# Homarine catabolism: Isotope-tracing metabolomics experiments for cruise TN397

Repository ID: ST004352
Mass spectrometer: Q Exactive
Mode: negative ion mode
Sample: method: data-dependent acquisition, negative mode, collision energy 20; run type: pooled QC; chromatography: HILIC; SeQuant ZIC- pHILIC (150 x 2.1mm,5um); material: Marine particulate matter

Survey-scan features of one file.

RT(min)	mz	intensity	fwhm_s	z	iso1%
10.64	193.9786	5.2e5	32	-	-
10.64	144.9690	3.2e5	37	-	-
10.64	91.9656	1.1e5	45	-	-
10.64	127.9424	1.1e5	32	-	-
10.67	146.8658	1.7e5	58	-	-
10.68	174.0765	2.3e5	9	1	11
10.70	109.0396	2.1e5	3	-	-
10.71	118.0499	1.2e5	4	-	-
10.73	118.0498	1.5e5	2	-	-
10.75	94.9239	3.3e5	17	-	-
10.76	112.9220	3.2e5	44	-	-
10.76	61.0166	2.7e5	1	-	-
10.76	129.8919	1.5e5	23	-	-
10.77	110.9249	4.2e5	19	-	-
10.77	131.8890	1.7e5	15	-	-
10.77	91.0290	1.6e5	11	-	-
10.78	92.9269	4.7e5	138	-	-
10.78	126.9025	1.4e5	11	-	-
10.80	91.0290	1.9e5	1	-	-
10.80	118.0499	1.7e5	5	-	-
10.81	291.0668	3.0e5	12	-	-
10.82	217.0481	2.7e5	7	1	9
10.82	130.9563	2.2e5	52	-	-
10.82	92.9588	2.2e5	10	1	14
10.82	134.8826	1.6e5	6	-	-
10.82	61.1152	1.4e5	3	-	-
10.82	98.9727	1.1e5	32	-	-
10.83	217.9298	1.2e5	3	1	22
10.84	155.9103	5.9e5	3	1	12
10.84	245.0433	1.6e5	6	-	-
10.84	126.0021	1.5e5	10	-	-
10.84	132.8668	1.2e5	12	-	-
10.84	159.9046	1.1e5	4	-	-
10.85	90.9702	3.5e5	3	-	-
10.85	182.9295	1.4e5	3	-	-
10.85	160.8412	1.3e5	7	-	-
10.86	210.9313	3.1e5	13	-	-
10.86	253.0930	1.5e5	10	-	-
10.86	162.8383	1.2e5	6	-	-
10.87	136.0506	1.7e5	11	-	-
10.87	122.0349	1.3e5	5	-	-
10.88	61.0166	3.7e5	2	-	-
10.89	61.0006	2.2e5	14	-	-
10.89	61.0174	2.0e5	3	-	-
10.89	91.0209	1.6e5	30	-	-
10.90	128.0315	4.6e5	12	-	-
10.90	115.0754	2.3e5	182	-	-
10.91	166.0536	5.2e5	42	-	-
10.91	99.0188	1.1e5	6	-	-
10.92	87.0076	1.4e5	81	-	-
10.93	80.9640	2.8e5	7	-	-
10.93	122.0349	1.2e5	2	-	-
10.96	61.0174	3.6e5	1	-	-
10.98	95.9790	3.7e5	10	-	-
11.00	61.0166	5.8e5	2	-	-
11.03	90.9702	6.1e5	12	-	-
11.05	91.0290	6.2e5	41	-	-
11.05	197.8075	5.6e5	1	-	-
11.05	82.0399	5.1e5	10	-	-
11.05	145.0511	4.6e5	2	1	6
11.05	96.9590	4.2e5	3	-	-
11.05	195.8104	4.2e5	1	-	-
11.05	131.0354	3.3e5	2	-	-
11.05	134.0350	2.9e5	2	1	4
11.05	199.8046	2.9e5	1	-	-
11.05	122.0349	2.8e5	2	-	-
11.05	80.9156	2.8e5	5	-	-
11.05	148.0508	2.7e5	3	1	7
11.05	133.0509	2.7e5	2	1	9
11.05	66.0085	2.7e5	1	-	-
11.05	136.0507	2.7e5	3	1	5
11.05	120.0556	2.6e5	4	-	-
11.05	162.8383	2.5e5	1	-	-
11.05	118.0400	2.4e5	3	-	-
11.05	171.0669	2.2e5	2	-	-
11.05	160.8412	2.2e5	2	-	-
11.05	90.0086	2.1e5	2	-	-
11.05	163.0617	2.0e5	3	1	14
11.05	108.0192	2.0e5	2	-	-
11.05	78.9177	2.0e5	6	-	-
11.05	147.0667	1.9e5	2	-	-
11.05	123.0553	1.9e5	6	-	-
11.05	159.0668	1.8e5	3	-	-
11.05	175.0617	1.7e5	3	-	-
11.05	157.0512	1.7e5	3	-	-
11.05	173.0826	1.4e5	2	-	-
11.05	135.0666	1.2e5	2	-	-
11.05	84.0192	1.2e5	2	-	-
11.05	162.0665	1.2e5	3	-	-
11.05	160.0621	1.1e5	1	-	-
11.07	122.0348	1.2e5	1	-	-
11.08	95.9750	1.6e5	16	-	-
11.09	61.1152	1.6e5	2	-	-
11.09	122.0349	1.3e5	1	-	-
11.11	80.9640	2.9e5	11	-	-
11.11	101.0232	1.2e5	21	-	-
11.12	95.9790	4.2e5	18	-	-
11.14	115.0026	5.8e5	11	1	5
11.14	61.0173	2.9e5	1	-	-
11.15	92.0242	3.5e5	17	1	4
11.15	280.1040	1.2e5	9	-	-
11.15	99.0188	1.3e5	12	-	-
11.15	122.0348	1.1e5	3	-	-
11.16	61.0005	2.4e5	12	-	-
11.16	81.0446	2.2e5	41	-	-
11.18	61.1152	1.9e5	3	-	-
11.22	312.1303	1.7e5	9	1	14
11.22	80.9640	3.2e5	15	-	-
11.22	331.1150	1.6e5	9	1	19
11.23	110.0349	1.6e5	24	-	-
11.23	122.0349	1.4e5	3	-	-
11.23	107.0239	1.1e5	14	-	-
11.23	99.0188	1.2e5	16	-	-
11.24	61.0172	4.1e5	2	1	5
11.25	535.1518	1.1e5	6	-	-
11.25	85.0283	2.4e5	16	-	-
11.27	61.0166	4.7e5	2	-	-
11.28	61.0011	1.5e5	1	-	-
11.28	195.0505	1.2e5	10	-	-
11.30	88.0392	2.2e5	4	-	-
11.30	61.1153	1.6e5	2	-	-
11.30	197.8074	3.3e5	1	-	-
11.30	195.8104	2.2e5	1	-	-
11.30	135.8938	1.6e5	12	-	-
11.30	199.8046	1.5e5	3	-	-
11.30	122.0349	1.4e5	3	-	-
11.32	88.0392	3.1e5	6	-	-
11.32	173.0449	1.8e5	9	-	-
11.33	136.8907	4.9e5	13	-	-
11.33	197.8075	2.7e5	1	-	-
11.33	195.8104	1.8e5	1	-	-
11.35	61.0017	1.1e5	1	-	-
11.36	61.0166	5.9e5	4	-	-
11.36	131.0452	2.4e5	4	1	6
11.36	127.0502	1.3e5	8	-	-
11.37	99.9246	1.1e5	25	-	-
11.38	114.9330	1.1e5	26	-	-
11.40	61.0171	5.9e5	2	-	-
11.41	115.0390	2.2e5	11	-	-
11.42	121.0285	3.1e5	3	-	-
11.42	61.0012	1.5e5	1	-	-
11.42	61.1153	1.3e5	2	-	-
11.46	76.9902	1.6e5	46	-	-
11.47	117.9276	2.1e5	33	-	-
11.48	61.0168	4.5e5	2	-	-
11.50	132.9833	1.2e5	19	-	-
11.51	61.1153	1.7e5	2	-	-
11.51	90.9702	6.8e5	38	-	-
11.52	166.0220	3.2e5	8	1	10
11.55	161.0448	1.1e5	15	-	-
11.55	199.8046	3.3e5	3	-	-
11.56	61.0166	3.2e5	1	-	-
11.56	134.0350	2.3e5	3	-	-
11.56	162.8383	1.8e5	2	-	-
11.56	160.8412	1.5e5	2	-	-
11.57	132.0558	5.7e5	4	1	9
11.57	195.8104	5.0e5	3	-	-
11.57	121.0509	4.9e5	2	1	6
11.57	82.0399	3.8e5	42	1	5
11.57	122.0349	2.2e5	3	-	-
11.57	131.0355	2.1e5	3	-	-
11.57	66.0085	1.8e5	3	-	-
11.57	108.0192	1.5e5	5	-	-
11.57	175.0618	1.1e5	4	-	-
11.57	197.8075	6.2e5	2	-	-
11.57	90.0086	1.5e5	3	-	-
11.57	147.0668	1.4e5	3	-	-
11.57	61.1152	1.6e5	3	-	-
11.58	214.0483	6.4e5	7	-	-
11.58	71.0126	2.9e5	12	-	-
11.58	61.0173	2.6e5	1	-	-
11.60	104.0342	3.1e5	6	-	-
11.60	61.0165	2.3e5	1	-	-
11.61	128.0343	2.1e5	2	-	-
11.61	171.0057	3.7e5	11	-	-
11.61	318.0961	3.5e5	11	-	-
11.62	61.0166	5.7e5	1	-	-
11.62	188.0559	1.5e5	12	-	-
11.63	61.0173	5.3e5	1	-	-
11.63	94.9306	1.1e5	2	-	-
11.66	61.0167	5.8e5	1	-	-
11.66	61.1153	1.6e5	4	-	-
11.67	232.9245	1.4e5	9	-	-
11.67	154.9465	4.4e5	11	-	-
11.67	86.0236	1.8e5	51	-	-
11.67	173.9569	1.7e5	10	1	13
11.67	96.9763	7.0e5	21	-	-
11.67	147.0290	1.2e5	14	-	-
11.67	174.9541	1.2e5	11	-	-
11.68	210.9313	3.4e5	10	-	-
11.68	195.9054	1.7e5	18	-	-
11.68	134.9596	1.7e5	24	-	-
11.68	99.0188	1.3e5	16	-	-
11.68	286.9122	1.1e5	8	-	-
11.68	91.0290	5.7e5	6	-	-
11.68	123.0553	1.9e5	105	-	-
11.68	96.9837	1.7e5	19	-	-
11.68	61.0016	1.6e5	1	-	-
11.68	124.0506	1.5e5	48	-	-
11.69	61.0172	4.4e5	1	-	-
